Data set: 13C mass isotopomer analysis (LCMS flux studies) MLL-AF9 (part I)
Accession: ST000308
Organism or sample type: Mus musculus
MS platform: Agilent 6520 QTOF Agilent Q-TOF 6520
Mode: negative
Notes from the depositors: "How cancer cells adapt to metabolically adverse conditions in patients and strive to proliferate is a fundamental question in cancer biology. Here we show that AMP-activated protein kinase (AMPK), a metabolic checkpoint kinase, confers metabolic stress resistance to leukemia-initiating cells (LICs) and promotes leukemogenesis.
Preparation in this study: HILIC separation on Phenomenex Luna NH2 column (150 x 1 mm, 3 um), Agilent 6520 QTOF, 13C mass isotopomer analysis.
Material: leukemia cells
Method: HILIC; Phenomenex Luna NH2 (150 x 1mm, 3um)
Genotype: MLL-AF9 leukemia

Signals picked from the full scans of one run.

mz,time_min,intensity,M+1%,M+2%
742.538,1.91,1.9e4,48,19
726.543,1.91,1.4e4,49,-
715.607,1.91,1.2e4,48,-
223.027,1.91,9.0e3,-,-
702.549,1.91,8.8e3,-,-
750.544,1.93,5.3e4,49,15
728.559,1.93,1.5e4,51,24
768.554,1.93,9.8e3,45,20
564.343,1.93,8.9e3,47,12
417.320,1.95,4.7e6,25,4
59.014,1.95,6.7e5,2,1
445.352,2.01,5.0e4,28,6
625.505,2.01,1.3e4,-,-
551.343,2.01,8.9e3,54,26
426.355,2.01,6.5e3,-,-
822.583,2.03,1.9e4,52,47
654.543,2.03,8.5e3,-,-
599.524,2.03,7.5e3,51,-
403.305,2.05,5.4e4,31,10
601.461,2.05,2.7e4,-,-
680.568,2.05,2.4e4,-,-
603.471,2.05,1.7e4,-,-
818.625,2.05,1.7e4,55,62
708.647,2.05,1.7e4,46,26
849.658,2.05,1.0e4,49,41
844.637,2.05,9.3e3,62,-
604.486,2.05,7.1e3,-,-
605.481,2.05,6.2e3,40,30
631.507,2.06,3.2e4,-,-
846.649,2.06,2.2e4,65,46
491.344,2.06,2.0e4,43,17
611.362,2.06,1.8e4,52,27
706.632,2.06,1.7e4,49,-
651.514,2.06,1.4e4,55,-
602.500,2.06,1.2e4,-,-
633.518,2.06,1.1e4,-,-
692.650,2.06,9.0e3,-,-
431.326,2.06,8.0e3,-,-
629.487,2.08,4.9e4,-,-
646.610,2.08,6.7e3,46,-
